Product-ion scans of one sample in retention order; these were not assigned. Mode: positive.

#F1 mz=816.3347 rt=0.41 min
86.098 6
132.102 100
133.105 7
145.050 3
163.060 14
325.114 7
474.218 18
475.222 4

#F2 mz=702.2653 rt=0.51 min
127.039 3
145.050 11
163.060 38
164.064 2
325.113 12
326.115 2
343.122 5
353.093 2
362.098 16
365.105 100
366.109 3

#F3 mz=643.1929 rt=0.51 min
85.031 5
91.040 10
127.041 10
133.047 4
138.057 7
145.050 21
146.050 3
152.057 9
153.042 21
163.060 51
164.063 6
166.072 22
167.078 4
168.068 4
169.035 88
170.040 6
181.071 3
186.082 4
204.086 12
272.064 3
298.120 7
299.100 4
301.078 5
325.112 3
362.097 3
365.104 100
366.109 12
367.111 2

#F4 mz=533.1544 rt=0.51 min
170.035 3
182.032 5
191.041 25
195.087 9
200.044 27
209.049 4
242.058 3
254.055 3
263.058 20
272.066 41
279.036 10
281.068 25
302.075 3
321.047 9
344.085 5
353.092 36
354.092 6
362.097 100
363.094 5
364.088 4
365.103 4
381.078 3

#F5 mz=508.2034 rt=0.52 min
120.081 89
121.084 9
131.049 3
146.060 3
149.062 5
163.060 3
166.087 100
167.090 13

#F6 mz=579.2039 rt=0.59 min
136.075 17
145.050 2
146.060 12
148.042 2
150.056 7
163.086 2
164.071 18
174.055 16
191.083 2
192.066 38
193.070 5
202.051 19
203.053 4
220.060 41
221.061 4
237.087 100
238.088 14
362.096 2
365.109 4
366.114 2

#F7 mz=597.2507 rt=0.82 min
148.113 33
149.115 3
158.097 3
175.085 2
175.123 100
176.125 13
219.112 18
237.123 67
238.128 10
255.134 25
256.139 2

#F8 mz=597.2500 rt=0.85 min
148.113 47
149.115 7
158.095 5
175.123 100
176.111 13
219.111 15
220.114 7
237.123 71
238.127 6
255.135 31
256.133 9
258.011 5
365.104 10

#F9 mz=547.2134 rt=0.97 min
146.060 10
159.091 3
188.071 100
189.075 11
205.097 26
206.100 3
365.105 2

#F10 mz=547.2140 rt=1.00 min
132.082 3
144.082 2
146.061 7
159.091 5
188.071 100
189.074 16
205.099 30
206.103 4
365.105 4

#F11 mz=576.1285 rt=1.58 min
174.024 5
192.033 15
210.044 33
211.048 4
218.013 10
228.055 28
229.058 3
236.023 35
237.028 4
254.033 97
255.037 9
272.045 35
273.049 5
277.000 8
295.011 3
327.102 21
328.104 5
345.113 29
346.114 6
353.082 6
358.061 5
371.092 15
372.096 3
397.070 36
398.076 9
415.082 100
416.085 21
417.090 5

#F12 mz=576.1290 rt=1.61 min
105.034 4
174.026 3
192.035 13
210.044 32
211.047 4
218.012 8
228.055 35
236.023 35
237.026 3
254.033 100
255.038 11
272.044 40
273.049 5
276.997 9
277.049 2
309.091 3
327.102 21
328.103 5
345.113 28
346.114 6
353.084 4
358.057 6
371.092 11
372.095 4
397.071 33
398.070 9
415.081 98
416.084 24

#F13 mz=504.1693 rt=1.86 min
162.055 100
163.058 13
184.036 51
185.041 3
263.994 18

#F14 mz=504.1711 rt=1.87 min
162.056 100
163.059 14
184.038 35
263.963 3
263.995 12

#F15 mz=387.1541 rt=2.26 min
76.041 14
91.055 35
138.067 13
148.075 3
176.073 5
194.081 83
195.088 100
196.090 5

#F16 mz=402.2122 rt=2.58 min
101.027 5
123.119 16
145.051 25
162.078 5
202.109 100
203.111 6
402.215 13

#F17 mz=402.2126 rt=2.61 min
102.090 5
123.117 18
124.121 3
145.049 31
146.055 4
162.074 4
202.107 100
203.111 12
204.116 3
228.122 4
402.211 19

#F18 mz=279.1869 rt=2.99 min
70.066 9
72.083 4
84.046 6
84.082 20
86.099 8
92.052 4
108.044 7
111.093 3
116.071 34
124.088 15
129.102 100
130.105 6
139.088 4
152.146 5
155.119 5
156.011 9
157.097 5
181.139 4
183.153 5
185.163 3
197.168 3
204.046 11
210.161 5
212.139 3
213.116 6
230.152 8
256.163 8
263.177 4

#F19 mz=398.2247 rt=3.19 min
70.066 17
98.061 12
116.070 9
126.056 19
133.089 8
167.018 4
167.117 18
168.120 5
169.097 5
181.115 56
195.114 100
196.121 5
213.124 30
214.127 5
264.170 12
292.166 66
293.171 10
294.173 4
310.180 6
361.220 27
362.226 6
389.218 74
390.223 20

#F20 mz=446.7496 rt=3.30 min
70.068 10
98.061 7
126.055 11
167.118 10
181.116 75
182.117 4
195.113 74
196.120 5
213.124 37
214.124 3
230.145 7
244.141 19
264.173 7
265.172 3
292.165 54
293.173 7
310.176 10
361.224 25
362.227 5
389.219 100
390.220 26
391.226 4

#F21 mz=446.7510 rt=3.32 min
70.068 24
98.063 5
116.071 5
126.056 17
167.118 7
179.115 5
181.115 70
195.113 72
196.118 8
213.123 41
244.141 18
264.175 10
292.119 5
292.166 60
293.173 13
310.181 10
361.223 24
389.219 100
390.220 33

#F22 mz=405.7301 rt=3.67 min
70.067 22
72.082 10
86.097 33
115.088 8
136.076 100
137.077 8
158.095 7
175.119 18
233.129 64
234.136 12
235.145 36
236.149 7
239.152 16
257.167 7
261.123 29
262.121 8
263.141 6
274.190 14
275.185 6
278.153 7
279.132 8
321.155 37
322.158 10
338.182 19
349.188 18
349.689 14
378.209 7
402.223 7

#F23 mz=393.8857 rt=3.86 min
102.053 6
103.057 13
120.081 100
121.086 11
129.102 53
138.096 5
183.113 9
186.124 17
199.109 17
200.112 7
201.125 16
227.104 22
228.103 7
240.135 6
246.182 7
257.139 5
262.073 5
315.164 6
326.172 6
391.278 8

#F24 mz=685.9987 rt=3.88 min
84.083 5
110.073 26
120.081 66
121.085 9
129.102 24
136.076 100
137.079 10
199.107 16
223.108 7
225.099 9
227.101 8
240.135 12
241.139 5
283.144 93
284.148 24
308.176 6
311.142 11
312.669 6
321.182 5
355.198 10
395.202 5
442.226 8
570.286 9
576.279 13
582.288 7
582.625 10
653.825 5
669.353 9

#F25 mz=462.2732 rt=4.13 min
70.068 35
72.082 7
86.098 28
112.089 16
136.076 100
137.079 11
183.149 8
233.130 86
234.133 11
235.145 48
239.154 28
245.116 16
261.125 42
262.131 7
263.140 19
275.151 16
295.171 17
321.157 16
349.187 8
360.196 9
391.247 8
402.215 19
405.732 41
406.230 27
419.243 24
434.240 31
437.255 25
451.266 16

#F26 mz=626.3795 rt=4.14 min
129.103 32
130.107 2
212.141 4
230.151 23
231.154 3
233.131 6
256.166 9
261.124 7
262.127 3
311.209 8
329.220 23
330.224 5
341.255 3
369.251 5
405.733 4
414.306 2
442.306 7
477.993 3
478.993 4
499.266 2
540.012 3
541.012 9
542.012 2
559.023 3
622.032 5
623.036 100
624.037 24
626.380 8

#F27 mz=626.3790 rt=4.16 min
129.104 17
217.136 2
230.151 12
233.130 4
256.165 4
261.125 4
311.208 2
329.220 9
394.972 3
442.306 4
476.998 2
478.996 3
541.011 10
542.010 2
559.019 4
622.036 4
623.035 100
624.037 28
626.378 2

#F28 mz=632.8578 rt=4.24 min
70.066 20
72.083 24
86.099 20
116.072 63
127.089 21
155.083 47
169.134 75
181.098 68
183.151 19
185.167 22
197.130 58
199.110 84
209.092 100
210.094 20
227.104 73
280.167 83
302.152 26
308.161 44
326.175 32
393.247 41
410.249 27
411.261 22
421.247 24
439.255 19
467.276 28
568.334 17
573.317 28
632.859 29

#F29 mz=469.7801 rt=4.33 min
89.061 60
102.067 15
102.096 12
120.083 30
124.081 21
133.088 100
134.091 11
144.077 22
177.113 59
221.141 15
279.035 12

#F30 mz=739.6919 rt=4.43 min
70.067 5
86.098 12
104.055 5
129.102 4
146.061 13
159.091 17
167.081 6
183.149 28
184.109 9
184.155 4
188.071 100
189.075 13
203.067 12
205.097 54
206.100 5
211.146 27
212.103 60
213.107 5
309.157 9
316.148 9
318.182 10
325.187 4
415.236 28
416.236 8
422.243 9
527.248 5
669.325 6
678.329 5

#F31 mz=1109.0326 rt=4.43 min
86.099 5
183.150 14
184.108 5
205.098 5
211.145 24
212.104 36
309.156 5
316.151 10
318.183 8
413.205 6
415.235 100
416.238 24
422.240 12
527.246 11
546.276 9
624.299 5
737.380 8
845.410 11
845.912 8
846.417 5
950.960 41
951.460 35
951.961 18
952.462 9
1006.491 5
1006.990 5
1007.497 5
1109.033 79

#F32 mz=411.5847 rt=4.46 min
86.098 10
119.050 7
129.066 14
129.104 6
136.076 100
137.080 12
147.116 7
193.097 46
197.131 8
211.148 6
215.137 10
225.171 6
240.101 6
241.084 7
242.149 7
243.136 6
253.165 11
260.198 6
377.251 7
409.221 5

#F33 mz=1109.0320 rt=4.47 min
86.097 5
183.151 19
184.109 7
211.144 24
212.103 43
309.151 4
316.147 6
318.178 6
365.106 11
385.215 5
394.248 5
406.202 5
413.202 4
415.235 100
416.238 23
422.241 12
527.246 10
546.275 16
624.295 5
737.383 7
845.407 8
845.912 9
846.418 5
950.966 31
951.463 36
951.960 22
952.464 8
1109.029 59

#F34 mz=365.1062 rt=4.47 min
156.141 3
202.110 4
205.133 15
347.098 4
365.105 100

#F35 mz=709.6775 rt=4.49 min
89.060 5
101.070 5
102.056 4
132.104 11
133.086 14
167.081 6
173.129 4
183.150 6
185.091 7
188.071 13
201.123 7
205.097 4
216.097 4
217.134 15
219.133 19
226.155 7
233.096 19
245.130 14
246.137 4
261.091 5
305.159 4
326.175 6
328.166 5
365.106 100
366.110 12
389.225 4
481.259 5
633.341 4

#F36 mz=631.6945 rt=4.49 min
70.068 16
72.083 16
102.056 12
129.104 20
157.098 14
157.134 18
159.073 33
169.063 37
169.099 12
175.119 39
183.150 16
185.129 12
187.072 100
188.075 17
228.131 12
240.137 39
268.128 51
268.161 12
286.140 59
308.162 13
311.170 30
339.167 25
357.181 19
365.109 17
423.198 16
452.255 13
486.304 12
543.323 44

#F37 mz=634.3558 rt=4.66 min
86.098 13
133.085 6
136.076 100
137.081 10
175.118 12
204.139 6
249.160 51
250.161 7
277.158 13
334.180 13
365.105 8
401.281 5
529.342 10

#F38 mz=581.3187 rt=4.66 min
120.081 100
121.085 8
129.102 15
141.101 10
169.099 11
171.111 5
186.123 7
199.107 14
217.134 33
218.137 6
219.149 10
227.103 19
240.134 6
245.130 12
246.180 6
247.146 5
267.149 41
268.153 10
295.144 29
296.146 10
315.168 4
326.173 12
394.213 5
465.247 5
473.236 5
516.783 9
517.288 9
560.335 8

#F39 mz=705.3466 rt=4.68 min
120.082 5
136.078 13
163.062 9
199.108 4
227.104 3
283.143 10
284.145 4
287.151 3
325.115 5
343.125 3
365.107 100
366.109 13
367.110 3
550.280 8
550.780 9
644.008 6

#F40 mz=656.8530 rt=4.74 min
104.054 29
118.088 21
129.101 31
169.133 26
175.108 100
189.070 23
197.130 33
199.107 17
203.121 17
227.101 50
245.129 29
306.148 33
326.173 40
342.179 31
358.214 18
365.105 16
427.269 15
454.744 18
455.266 42
456.265 24
472.285 15
486.275 27
554.330 31
555.339 23
583.324 95
584.324 30
631.311 20
654.400 16

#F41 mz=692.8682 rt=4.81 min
120.081 84
121.086 9
199.108 6
204.134 9
217.134 18
219.149 8
227.103 28
245.130 17
247.145 8
267.149 100
268.154 18
295.144 94
296.147 16
298.176 5
326.171 22
351.202 14
374.172 6
394.213 29
395.214 7
450.270 7
460.747 10
461.251 5
465.250 6
471.227 6
473.238 8
570.292 7
676.368 37
677.371 14

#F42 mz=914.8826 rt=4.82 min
70.066 3
86.098 9
129.103 4
157.134 32
158.136 5
183.149 20
184.152 3
185.094 4
185.129 34
186.131 4
203.141 4
211.145 26
212.147 4
270.145 3
284.122 8
284.158 4
298.214 6
300.192 100
301.193 18
342.204 3
383.234 3
399.258 3
413.240 11
414.240 3
687.357 3
823.910 3
859.431 5
859.933 4

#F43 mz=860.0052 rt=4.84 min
169.133 76
183.149 27
197.129 58
211.145 34
212.101 26
213.088 22
230.113 66
231.169 29
240.097 38
258.109 95
310.215 22
338.133 22
355.162 21
409.209 23
436.220 22
437.208 36
441.309 41
454.229 21
567.313 21
615.872 44
616.372 26
672.415 23
730.950 40
731.456 33
744.423 24
850.499 42
850.998 42
860.004 100

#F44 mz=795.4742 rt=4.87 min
86.098 30
169.133 20
183.150 34
197.129 19
199.108 41
209.092 35
211.144 37
227.103 34
231.170 64
280.166 50
308.160 21
324.228 17
326.172 44
393.250 32
421.246 20
439.255 28
441.308 38
478.267 19
496.277 18
566.321 19
566.820 13
575.325 15
614.845 16
680.393 22
680.895 24
736.938 19
737.435 20
795.473 100

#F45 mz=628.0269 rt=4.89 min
70.067 14
86.098 28
136.076 100
137.079 12
155.080 10
169.133 25
181.098 70
183.150 11
197.130 25
202.085 10
211.144 13
230.113 9
231.171 31
258.107 15
264.135 11
275.107 10
292.130 86
293.132 16
310.209 10
326.173 8
393.227 10
404.150 9
421.175 40
559.326 9
598.828 10
617.290 10
625.031 14
626.385 8

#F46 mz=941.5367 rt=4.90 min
136.076 54
169.134 17
181.097 31
183.149 12
197.129 16
211.144 15
231.169 18
264.135 11
275.101 16
292.129 100
293.131 14
310.212 10
324.228 17
421.170 83
422.175 18
441.308 44
616.374 11
617.291 18
730.377 26
730.957 19
731.380 13
731.451 14
731.953 10
825.947 22
826.453 19
882.493 21
883.000 10
941.536 96

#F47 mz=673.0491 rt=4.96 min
70.066 7
86.098 22
101.073 14
136.076 100
137.079 7
169.132 18
181.098 10
183.150 8
197.129 8
230.111 10
231.170 25
232.173 6
240.098 7
249.160 71
250.166 16
258.109 18
277.153 22
292.128 15
365.109 6
405.214 18
421.168 5
534.252 6
635.354 5

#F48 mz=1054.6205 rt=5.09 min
136.076 25
199.180 18
211.144 11
227.175 36
231.170 10
258.109 15
292.129 39
324.229 8
390.240 17
405.212 9
407.265 10
421.172 35
422.176 9
441.308 31
518.297 23
534.256 16
619.346 14
647.340 68
648.343 24
730.956 10
843.461 12
939.037 15
939.538 15
940.040 9
956.546 16
995.581 11
996.082 10
1054.619 100

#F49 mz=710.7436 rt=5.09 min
70.066 6
86.098 32
87.101 6
136.076 58
169.132 10
181.096 12
183.151 15
199.182 58
200.185 10
211.141 12
227.174 39
228.177 10
231.169 31
249.162 8
258.108 11
292.129 26
293.131 7
365.104 100
366.109 25
367.112 6
390.238 10
405.222 5
421.173 16
518.293 6
643.884 6
647.340 16

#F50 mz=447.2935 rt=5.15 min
102.093 5
133.068 4
145.051 5
149.059 41
202.109 5
447.294 100

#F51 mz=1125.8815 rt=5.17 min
86.098 47
120.082 33
136.076 55
169.134 85
185.165 37
197.129 71
213.159 58
231.169 82
258.107 45
292.130 57
310.214 94
324.230 31
367.231 30
421.172 70
441.307 95
615.867 30
616.371 32
672.919 29
730.951 100
731.451 95
731.956 46
749.411 29
836.125 36
1013.874 36
1014.207 49
1014.553 31
1094.673 51
1123.609 30

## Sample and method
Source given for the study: food metagenome
Instrument: maXis
Sample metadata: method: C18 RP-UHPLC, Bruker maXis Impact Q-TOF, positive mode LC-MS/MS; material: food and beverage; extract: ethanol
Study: Global Foodomics dataset 3500
